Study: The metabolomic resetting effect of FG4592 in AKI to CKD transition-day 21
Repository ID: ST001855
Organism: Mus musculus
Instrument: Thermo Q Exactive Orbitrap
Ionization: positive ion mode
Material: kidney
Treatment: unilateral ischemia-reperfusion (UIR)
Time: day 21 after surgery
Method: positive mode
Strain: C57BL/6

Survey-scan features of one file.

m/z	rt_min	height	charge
252.2	12.00	1.7e5	-
173.2	12.00	1.7e5	-
361.3	12.00	1.6e5	-
257.3	12.03	1.1e6	-
123.1	12.03	9.6e5	1
193.0	12.03	4.3e5	-
150.1	12.03	4.0e5	1
221.1	12.03	3.8e5	-
526.3	12.03	1.9e5	-
520.3	12.03	1.8e5	-
130.5	12.03	1.6e5	-
104.1	12.05	1.0e6	-
427.3	12.05	9.7e5	1
348.3	12.05	6.2e5	-
133.1	12.05	2.0e5	-
221.1	12.05	1.9e5	-
149.1	12.05	1.8e5	-
291.2	12.08	2.1e6	-
139.1	12.08	1.8e6	-
111.1	12.08	6.2e5	-
128.1	12.08	6.1e5	-
233.1	12.08	5.3e5	-
114.1	12.08	4.5e5	-
335.2	12.08	4.0e5	-
317.2	12.08	2.1e5	-
298.3	12.08	1.7e5	-
100.1	12.08	1.6e5	-
173.1	12.08	1.6e5	-
199.2	12.10	6.3e5	-
130.1	12.10	4.9e5	-
337.3	12.10	3.3e5	-
378.3	12.10	1.6e5	-
99.1	12.10	1.6e5	-
228.2	12.10	1.5e5	-
284.3	12.13	2.1e6	1
318.3	12.13	2.1e6	-
137.0	12.13	1.9e6	-
114.1	12.13	1.3e6	-
438.3	12.13	9.7e5	-
211.1	12.13	1.8e5	-
113.0	12.15	1.4e6	-
123.1	12.15	8.4e5	-
199.2	12.15	5.5e5	-
406.4	12.15	2.9e5	-
480.3	12.15	2.5e5	-
186.1	12.15	2.2e5	-
293.2	12.15	1.7e5	-
132.1	12.18	2.3e6	-
297.3	12.18	1.1e6	1
140.1	12.18	8.1e5	-
498.3	12.18	5.9e5	1
351.2	12.18	4.5e5	-
193.1	12.18	3.6e5	-
370.3	12.18	3.0e5	-
125.1	12.18	1.9e5	-
88.1	12.21	6.1e5	-
112.5	12.21	3.5e5	-
482.4	12.21	3.2e5	-
130.2	12.21	2.5e5	-
338.3	12.21	2.5e5	-
158.2	12.21	2.0e5	-
163.1	12.21	1.9e5	-
140.1	12.21	1.8e5	-
288.3	12.23	1.8e6	-
203.1	12.23	3.3e5	-
160.1	12.23	2.8e5	-
142.0	12.26	1.1e6	1
577.5	12.26	1.1e6	1
148.0	12.26	3.3e5	-
137.0	12.28	1.9e6	-
92.7	12.28	1.1e6	-
127.1	12.28	6.8e5	-
110.5	12.28	5.3e5	-
337.3	12.28	4.6e5	-
132.1	12.28	4.5e5	-
141.1	12.28	4.1e5	-
100.0	12.28	4.1e5	-
128.1	12.28	3.8e5	-
174.1	12.28	3.2e5	-
146.1	12.28	2.9e5	-
155.0	12.30	2.7e6	-
257.3	12.30	1.5e6	-
391.3	12.30	1.0e6	-
114.1	12.30	8.1e5	-
599.5	12.30	7.1e5	-
151.1	12.30	5.2e5	-
526.3	12.30	4.4e5	-
122.1	12.30	3.1e5	-
356.3	12.30	2.5e5	-
224.0	12.30	2.5e5	-
144.1	12.33	1.2e6	-
338.2	12.33	7.2e5	-
130.1	12.33	5.6e5	-
546.4	12.33	5.2e5	-
116.0	12.33	4.6e5	-
185.1	12.33	3.6e5	-
160.1	12.33	3.1e5	-
166.1	12.35	1.0e6	-
123.1	12.35	8.8e5	-
337.3	12.35	4.7e5	-
285.3	12.35	4.3e5	-
121.1	12.35	3.7e5	-
98.1	12.35	3.3e5	-
183.1	12.35	1.9e5	-
400.3	12.35	1.9e5	-
176.1	12.35	1.9e5	-
205.1	12.38	2.3e6	-
114.1	12.38	1.2e6	-
156.1	12.38	1.0e6	-
183.0	12.38	6.3e5	-
557.3	12.38	6.1e5	1
111.5	12.38	5.2e5	-
163.1	12.38	3.7e5	-
137.1	12.38	2.2e5	-
241.2	12.38	1.9e5	-
444.3	12.38	1.6e5	-
494.4	12.40	2.3e6	-
524.4	12.40	1.7e6	1
101.1	12.40	1.5e6	-
332.3	12.40	1.3e6	1
120.1	12.40	8.0e5	-
146.1	12.40	4.4e5	-
310.2	12.40	2.8e5	-
509.3	12.40	2.7e5	-
122.1	12.40	1.8e5	-
226.2	12.40	1.6e5	-
219.2	12.43	2.1e6	-
116.1	12.43	1.7e6	1
137.0	12.43	1.6e6	-
111.5	12.43	9.4e5	-
254.2	12.43	6.0e5	-
539.3	12.43	5.5e5	1
538.4	12.43	5.1e5	1
508.4	12.43	4.1e5	-
344.3	12.43	2.5e5	-
122.1	12.43	2.3e5	-
385.3	12.43	2.1e5	-
181.1	12.43	2.1e5	-
125.1	12.43	1.9e5	-
141.1	12.43	1.6e5	-
313.2	12.45	2.0e6	-
132.5	12.45	1.6e6	-
142.0	12.45	1.3e6	-
140.1	12.45	6.7e5	-
109.0	12.45	3.3e5	-
91.5	12.45	3.1e5	-
154.0	12.45	2.7e5	-
839.5	12.45	2.5e5	-
299.1	12.45	2.3e5	-
287.1	12.45	2.2e5	-
263.2	12.45	2.0e5	-
574.3	12.45	1.9e5	-
302.2	12.45	1.8e5	-
159.0	12.48	1.1e6	-
136.1	12.48	8.3e5	-
118.1	12.48	7.0e5	-
133.1	12.48	5.9e5	-
107.1	12.48	5.8e5	-
110.5	12.48	5.4e5	-
308.2	12.48	3.7e5	-
317.3	12.48	2.9e5	-
579.3	12.48	2.9e5	-
584.3	12.48	2.7e5	-
160.1	12.48	2.4e5	-
310.3	12.48	1.8e5	-
393.2	12.48	1.5e5	-
288.3	12.50	2.0e6	-
200.2	12.50	9.6e5	1
90.5	12.50	7.4e5	-
324.2	12.50	7.0e5	-
223.1	12.50	6.2e5	-
291.3	12.50	5.2e5	-
237.2	12.50	4.5e5	-
237.2	12.50	3.7e5	-
473.4	12.50	3.3e5	-
602.3	12.50	3.1e5	-
163.0	12.50	3.0e5	-
228.0	12.50	2.6e5	-
179.1	12.50	2.6e5	-
197.1	12.50	2.1e5	-
509.4	12.50	1.6e5	-
756.6	12.53	2.5e6	-
228.2	12.53	2.3e6	-
84.1	12.53	1.1e6	-
136.1	12.53	9.6e5	-
183.0	12.53	9.0e5	-
199.2	12.53	7.2e5	-
575.5	12.53	5.8e5	-
186.1	12.53	4.4e5	-
258.2	12.53	4.3e5	-
237.2	12.53	4.0e5	-
143.0	12.53	4.0e5	-
107.1	12.53	3.2e5	-
154.1	12.53	1.9e5	-
171.1	12.55	1.8e6	-
114.1	12.55	1.3e6	-
388.3	12.55	6.8e5	-
200.1	12.55	5.9e5	1
141.1	12.55	5.6e5	-
151.1	12.55	5.5e5	-
546.4	12.55	5.5e5	1
277.2	12.55	5.2e5	-
235.1	12.55	4.4e5	-
109.0	12.55	4.3e5	-
89.5	12.55	3.7e5	-
185.1	12.55	3.6e5	-
150.1	12.55	3.4e5	-
187.1	12.55	3.0e5	-
134.1	12.55	2.3e5	-
211.1	12.55	2.1e5	-
221.1	12.55	1.9e5	-
155.1	12.55	1.9e5	-
234.1	12.55	1.6e5	-
250.2	12.58	2.0e6	-
137.0	12.58	1.7e6	-
142.0	12.58	1.4e6	-
158.2	12.58	1.0e6	-
107.1	12.58	4.9e5	-
275.3	12.58	4.4e5	-
191.1	12.58	3.9e5	-
570.3	12.58	3.7e5	-
175.1	12.58	3.3e5	-
167.1	12.58	2.7e5	-
204.1	12.58	2.2e5	-
133.1	12.58	1.8e5	-
173.1	12.58	1.5e5	-
339.2	12.60	1.9e6	1
310.3	12.60	1.9e6	1
159.0	12.60	1.7e6	-
193.2	12.60	1.5e6	1
582.6	12.60	8.4e5	-
391.3	12.60	8.0e5	-
583.3	12.60	7.5e5	-
605.5	12.60	7.1e5	-
331.3	12.60	6.9e5	-
258.3	12.60	6.4e5	-
92.7	12.60	4.4e5	-
229.2	12.60	4.1e5	-
117.1	12.60	3.3e5	-
269.1	12.63	1.8e6	-
113.0	12.63	1.4e6	-
211.2	12.63	1.2e6	1
354.3	12.63	1.2e6	-
84.1	12.63	9.3e5	-
175.1	12.63	8.7e5	-
127.0	12.63	7.0e5	-
338.3	12.63	6.9e5	-
246.3	12.63	6.6e5	-
340.2	12.63	6.2e5	-
126.1	12.63	4.4e5	-
138.1	12.63	3.7e5	-
119.1	12.63	3.6e5	-
283.2	12.63	3.3e5	-
170.2	12.63	2.1e5	-
266.2	12.63	1.8e5	-
96.0	12.63	1.6e5	-
167.1	12.63	1.6e5	-
116.1	12.65	1.9e6	1
205.1	12.65	1.9e6	1
339.2	12.65	1.7e6	1
192.1	12.65	1.6e6	-
144.1	12.65	9.9e5	-
158.1	12.65	5.0e5	-
273.3	12.65	4.9e5	-
130.5	12.65	4.4e5	-
427.3	12.65	3.1e5	-
112.5	12.65	2.5e5	-
169.1	12.65	2.3e5	-
263.2	12.65	2.2e5	-
211.1	12.65	1.6e5	-
171.1	12.68	1.8e6	-
546.3	12.68	1.0e6	1
123.1	12.68	8.1e5	-
183.0	12.68	7.2e5	-
376.3	12.68	5.8e5	-
91.5	12.68	3.6e5	-
194.1	12.68	3.6e5	-
187.1	12.68	2.7e5	-
122.1	12.68	1.7e5	-
356.2	12.70	1.1e6	-
279.1	12.70	6.5e5	-
112.5	12.70	4.5e5	-
356.4	12.70	3.3e5	-
522.3	12.70	2.9e5	-
523.3	12.70	2.6e5	-
814.7	12.70	2.6e5	1
468.3	12.70	2.6e5	-
378.3	12.70	2.3e5	-
165.1	12.70	1.9e5	-
268.3	12.73	1.1e6	1
302.3	12.73	7.9e5	-
140.1	12.73	6.9e5	-
181.1	12.73	5.9e5	-
297.2	12.73	5.7e5	-
163.0	12.73	5.5e5	1
195.1	12.73	4.3e5	-
110.5	12.73	4.2e5	-
163.1	12.73	2.8e5	-
827.4	12.73	2.4e5	-
297.3	12.73	1.7e5	-
258.3	12.75	1.6e6	-
272.3	12.75	5.6e5	-
131.1	12.75	4.1e5	-
193.0	12.75	4.0e5	-
779.5	12.75	2.7e5	-
135.1	12.78	2.2e6	-
137.0	12.78	1.6e6	-
526.3	12.78	1.3e6	1
144.1	12.78	1.2e6	-
114.1	12.78	1.0e6	-
330.3	12.78	9.6e5	-
183.0	12.78	6.7e5	-
141.1	12.78	5.3e5	-
153.0	12.78	4.0e5	-
178.1	12.78	3.8e5	-
224.1	12.78	3.7e5	-
275.3	12.78	3.6e5	-
644.4	12.78	3.0e5	-
351.2	12.78	2.4e5	-
134.1	12.78	2.2e5	-
124.1	12.78	1.9e5	-
485.3	12.78	1.7e5	-
306.2	12.80	9.6e5	1
120.1	12.80	7.7e5	-
296.1	12.80	7.6e5	-
534.3	12.80	6.3e5	1
496.3	12.80	5.9e5	-
324.2	12.80	5.2e5	-
496.4	12.80	5.1e5	-
414.3	12.80	4.8e5	-
146.1	12.80	4.3e5	-
272.2	12.80	4.0e5	-
440.3	12.80	3.8e5	-
992.7	12.80	3.0e5	-
524.8	12.80	2.8e5	-
98.1	12.80	2.3e5	-
184.1	12.80	2.2e5	-
297.6	12.80	1.9e5	-
598.3	12.80	1.8e5	-
137.1	12.80	1.6e5	-
316.3	12.83	2.6e6	-
464.3	12.83	1.4e6	1
223.1	12.83	5.7e5	-
297.1	12.83	3.7e5	-
506.4	12.83	3.5e5	-
296.6	12.83	3.0e5	-
544.3	12.83	3.0e5	-
306.7	12.83	2.8e5	-
92.7	12.83	2.8e5	-
137.0	12.85	1.7e6	-
142.0	12.85	1.7e6	1
317.7	12.85	1.2e6	1
90.5	12.85	9.4e5	-
270.3	12.85	6.9e5	1
525.4	12.85	4.8e5	-
282.3	12.85	3.6e5	-
237.2	12.85	3.5e5	-
318.2	12.85	3.1e5	-
183.1	12.85	2.4e5	-
533.3	12.85	2.1e5	-
515.3	12.85	1.8e5	-
286.3	12.88	1.9e6	-
156.1	12.88	1.8e6	-
166.1	12.88	1.3e6	-
199.2	12.88	8.8e5	-
127.0	12.88	8.0e5	-
330.3	12.88	7.5e5	-
601.3	12.88	7.0e5	-
324.3	12.88	5.2e5	-
191.1	12.88	4.5e5	-
814.7	12.88	3.7e5	-
174.1	12.88	3.0e5	-
197.1	12.88	1.8e5	-
226.2	12.88	1.6e5	-
370.3	12.88	1.6e5	-
115.1	12.88	1.5e5	-
159.0	12.90	1.4e6	1
114.1	12.90	1.0e6	1
255.2	12.90	7.7e5	-
141.1	12.90	5.4e5	-
478.4	12.90	3.6e5	-
119.1	12.90	2.5e5	-
500.3	12.90	2.0e5	-
348.3	12.93	2.2e6	-
146.1	12.93	3.4e5	-
242.2	12.93	3.3e5	-
572.4	12.93	2.7e5	-
109.1	12.93	2.0e5	-
155.1	12.93	1.6e5	-
166.1	12.96	1.1e6	-
336.3	12.96	1.1e6	-
228.2	12.96	8.4e5	-
360.3	12.96	7.2e5	1
262.2	12.96	6.6e5	-
336.6	12.96	5.8e5	-
116.0	12.96	5.5e5	-
341.3	12.96	3.0e5	-
138.1	12.96	3.0e5	-
214.1	12.96	2.2e5	-
169.1	12.96	1.8e5	-
